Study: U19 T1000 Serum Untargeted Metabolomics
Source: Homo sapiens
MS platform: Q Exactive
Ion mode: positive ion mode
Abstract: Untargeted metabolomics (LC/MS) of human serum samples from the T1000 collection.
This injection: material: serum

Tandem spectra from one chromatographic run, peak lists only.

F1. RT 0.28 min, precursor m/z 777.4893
idx;Product m/z;I
1;80.9481;100
2;82.9451;29
3;96.9218;5
4;138.9068;13
5;140.9040;8
6;191.0408;10
7;196.8657;24
8;198.8627;23
9;200.8598;7
10;203.0532;4
11;254.8240;29
12;256.8210;39
13;258.8180;18
14;260.8151;3
15;312.7829;4
16;314.7796;3
17;370.7410;4
18;372.7377;4
19;374.7356;3
20;430.6963;2

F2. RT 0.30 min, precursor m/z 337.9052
idx;Product m/z;I
1;62.9822;4
2;80.9481;38
3;82.9451;37
4;90.9768;14
5;96.9219;11
6;104.9926;10
7;120.0034;10
8;132.9877;6
9;135.0032;100
10;158.9645;7
11;160.0347;6
12;162.0504;59
13;163.0541;5
14;164.0296;52
15;164.9209;98
16;164.9303;31
17;165.0138;6
18;169.9861;4
19;172.9801;6
20;176.0663;4
21;177.0613;9
22;186.9124;4
23;191.0409;9
24;203.0533;17
25;220.0668;5
26;222.8795;32
27;234.9814;10
28;244.8710;8

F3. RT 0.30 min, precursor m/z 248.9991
idx;Product m/z;I
1;62.9822;2
2;80.9481;92
3;82.9451;16
4;114.0666;5
5;132.9876;12
6;134.0193;7
7;135.0033;51
8;147.0141;3
9;173.0299;4
10;189.0252;4
11;191.0408;100
12;191.0772;28
13;192.0445;5
14;214.0069;7

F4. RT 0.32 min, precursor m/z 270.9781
idx;Product m/z;I
1;80.9481;37
2;82.9451;10
3;90.9767;2
4;96.0445;2
5;96.9220;7
6;104.9925;15
7;116.9925;3
8;135.0033;100
9;136.0067;3
10;165.0138;2
11;203.0531;3
12;213.0000;6
13;214.0068;4
14;234.9818;9

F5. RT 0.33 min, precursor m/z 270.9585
idx;Product m/z;I
1;80.9481;100
2;82.9451;18
3;135.0033;27
4;213.0000;17
5;234.9818;26

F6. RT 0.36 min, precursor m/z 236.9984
idx;Product m/z;I
1;62.9822;13
2;74.0969;3
3;80.9481;12
4;82.9451;4
5;88.0395;3
6;90.9768;8
7;103.0132;19
8;126.1283;2
9;131.0084;4
10;132.9876;100
11;133.9910;3
12;146.0605;3
13;147.0033;12
14;156.9877;5
15;169.9862;7
16;176.0662;97
17;177.0252;4
18;177.0622;3
19;177.0698;13
20;202.0715;2
21;220.0826;2
22;236.9984;29

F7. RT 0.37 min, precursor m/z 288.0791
idx;Product m/z;I
1;72.0812;5
2;80.9481;10
3;82.9451;6
4;84.0445;2
5;87.0555;3
6;87.9771;3
7;90.9768;16
8;98.9191;3
9;112.0397;2
10;115.0505;3
11;118.0865;3
12;126.1028;2
13;129.1026;3
14;135.0033;15
15;138.0224;3
16;162.0504;6
17;164.0295;2
18;166.9631;2
19;168.1136;3
20;169.9863;9
21;174.0141;3
22;175.1080;4
23;176.0663;100
24;177.0697;4
25;184.9801;2
26;220.9348;5
27;252.0538;3
28;270.0648;4

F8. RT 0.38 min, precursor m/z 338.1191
idx;Product m/z;I
1;62.9823;3
2;80.9481;16
3;82.9452;10
4;90.9769;4
5;104.9927;2
6;135.0033;45
7;159.0279;6
8;162.0504;2
9;164.0298;5
10;164.9209;14
11;164.9303;4
12;169.9865;3
13;176.0662;100
14;177.0626;2
15;177.0694;6
16;203.0535;7
17;212.9733;3
18;218.0774;3
19;222.8797;3
20;226.0457;3
21;234.9280;2
22;234.9817;8
23;248.0877;10
24;338.1199;5

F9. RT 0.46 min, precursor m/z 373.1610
idx;Product m/z;I
1;62.9822;5
2;65.9122;2
3;75.9469;3
4;80.9481;25
5;82.9451;11
6;85.1089;3
7;90.9768;7
8;104.9925;7
9;107.8472;3
10;110.0603;4
11;116.9925;5
12;135.0033;8
13;140.9039;4
14;152.0709;100
15;153.0744;10
16;176.0662;4
17;178.0391;3
18;196.0352;40
19;197.0382;10
20;198.8629;4
21;221.0035;15
22;292.0236;3
23;370.9001;4

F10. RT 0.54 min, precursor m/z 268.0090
idx;Product m/z;I
1;58.9733;2
2;61.0401;5
3;80.9481;16
4;104.0055;3
5;106.9294;3
6;108.1361;3
7;114.8929;3
8;137.0464;12
9;181.0434;6
10;190.0481;11
11;210.0507;100
12;211.0537;11
13;227.0487;7

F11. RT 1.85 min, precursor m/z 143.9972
idx;Product m/z;I
1;56.9653;2
2;72.0812;4
3;84.9599;100
4;100.1122;19
5;102.9704;14
6;114.1154;12
7;120.0239;3
8;120.9812;4
9;121.9664;4
10;122.0195;3
11;125.9866;3

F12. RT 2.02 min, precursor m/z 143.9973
idx;Product m/z;I
1;56.9653;3
2;72.0811;4
3;84.9599;100
4;100.1123;23
5;102.9705;13
6;114.1155;15
7;120.0240;4
8;120.9811;4
9;121.9665;4
10;122.0196;4
11;125.9867;2
12;143.9971;2

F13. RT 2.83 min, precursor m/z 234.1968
idx;Product m/z;I
1;73.0652;10
2;88.9750;5
3;91.9871;4
4;97.0651;5
5;124.0871;11
6;125.0952;17
7;173.0814;10
8;210.9513;7
9;217.1075;8
10;218.0813;6
11;234.1968;100

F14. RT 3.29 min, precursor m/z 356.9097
idx;Product m/z;I
1;85.0165;4
2;90.9768;100
3;139.1468;5
4;181.0228;5
5;198.7701;5
6;217.0254;4
7;220.9348;70
8;233.2926;5
9;288.9229;26
10;347.9571;5
11;351.7902;5

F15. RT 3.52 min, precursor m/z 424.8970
idx;Product m/z;I
1;54.8996;4
2;58.9582;4
3;74.9460;4
4;80.9482;5
5;89.0439;5
6;90.9768;100
7;122.9935;4
8;145.0047;5
9;158.8732;5
10;184.2303;4
11;220.9349;50
12;226.0293;6
13;249.9698;5
14;288.9227;32

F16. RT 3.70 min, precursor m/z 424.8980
idx;Product m/z;I
1;53.0521;3
2;54.8985;4
3;59.0497;6
4;90.9768;100
5;117.0788;5
6;161.8514;4
7;195.9354;4
8;220.9349;63
9;288.9219;27
10;307.2737;4

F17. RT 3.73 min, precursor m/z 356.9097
idx;Product m/z;I
1;54.9817;2
2;63.0198;2
3;63.8858;2
4;90.9767;100
5;215.7868;3
6;220.9350;56
7;284.1749;3
8;288.9218;25
9;326.1834;3
10;334.6628;3

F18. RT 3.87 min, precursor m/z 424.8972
idx;Product m/z;I
1;55.0367;3
2;80.9317;4
3;90.9767;100
4;93.0898;4
5;96.0664;5
6;98.8894;4
7;137.0611;5
8;156.0013;4
9;160.0429;6
10;160.9858;4
11;174.8532;5
12;219.1407;5
13;220.9348;49
14;288.9219;30
15;292.0716;5
16;297.6726;5

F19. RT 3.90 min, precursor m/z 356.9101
idx;Product m/z;I
1;80.9482;3
2;88.9205;3
3;90.9768;100
4;91.8918;5
5;160.0511;4
6;220.9350;67
7;288.9220;24
8;292.2614;4

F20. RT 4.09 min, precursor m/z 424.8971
idx;Product m/z;I
1;80.9482;4
2;90.9768;100
3;101.0601;10
4;158.9647;5
5;181.9260;4
6;194.7691;4
7;220.9349;53
8;288.9222;23
9;420.1317;4

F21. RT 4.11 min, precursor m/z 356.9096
idx;Product m/z;I
1;64.9779;3
2;67.0280;3
3;90.9768;100
4;104.0491;3
5;220.9348;65
6;236.2311;3
7;288.1158;3
8;288.9221;23
9;305.2438;3

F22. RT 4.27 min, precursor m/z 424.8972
idx;Product m/z;I
1;80.9482;8
2;90.9768;100
3;91.8914;6
4;170.8412;4
5;220.9348;65
6;221.9378;5
7;285.1625;5
8;288.9222;35
9;289.2212;5

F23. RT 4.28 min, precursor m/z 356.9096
idx;Product m/z;I
1;74.0969;3
2;80.9482;4
3;90.9768;100
4;91.8905;6
5;193.8994;3
6;203.1441;2
7;220.9349;61
8;288.9226;25
9;320.3871;3
10;333.1208;3

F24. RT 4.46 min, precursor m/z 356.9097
idx;Product m/z;I
1;61.9321;2
2;80.9481;5
3;90.9768;100
4;132.9872;2
5;168.8953;3
6;220.9348;59
7;264.9219;2
8;288.9225;21
9;316.7117;2

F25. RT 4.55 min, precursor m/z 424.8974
idx;Product m/z;I
1;67.0322;3
2;90.9768;100
3;133.0862;4
4;145.8599;4
5;170.0084;4
6;193.1243;4
7;220.9349;62
8;240.8247;5
9;276.9679;4
10;288.9225;29
11;317.7735;4
12;327.8525;4
13;403.3604;4

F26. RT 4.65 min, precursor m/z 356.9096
idx;Product m/z;I
1;77.9639;2
2;90.9768;100
3;193.8804;3
4;194.8089;3
5;216.1801;3
6;220.9350;64
7;257.1962;3
8;288.9221;24
9;308.0266;3

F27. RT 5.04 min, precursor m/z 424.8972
idx;Product m/z;I
1;66.8955;3
2;80.9481;5
3;89.0599;4
4;90.9767;100
5;91.8916;9
6;96.1064;3
7;133.0646;4
8;138.1743;4
9;173.0088;4
10;195.1236;4
11;196.8006;3
12;208.0471;3
13;212.1052;3
14;218.8359;3
15;220.9349;58
16;288.9220;35
17;373.8120;4
18;380.3039;4

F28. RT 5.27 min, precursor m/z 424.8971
idx;Product m/z;I
1;62.9408;3
2;63.9149;3
3;80.9481;5
4;90.9768;100
5;140.0690;3
6;151.9012;3
7;158.9639;5
8;198.2104;4
9;219.9936;4
10;220.9350;66
11;288.9223;18
12;337.0735;3
13;393.6674;3
14;402.4730;3
15;423.0249;4

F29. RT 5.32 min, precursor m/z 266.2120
idx;Product m/z;I
1;57.0705;4
2;69.0704;3
3;90.9768;15
4;98.9843;100
5;154.9343;3
6;155.0473;7
7;183.0925;7

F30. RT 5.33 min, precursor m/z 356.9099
idx;Product m/z;I
1;80.9480;3
2;90.9767;100
3;91.8920;8
4;184.9487;3
5;192.0105;3
6;220.9348;68
7;221.9391;3
8;279.1121;3
9;284.0519;3
10;288.9220;27
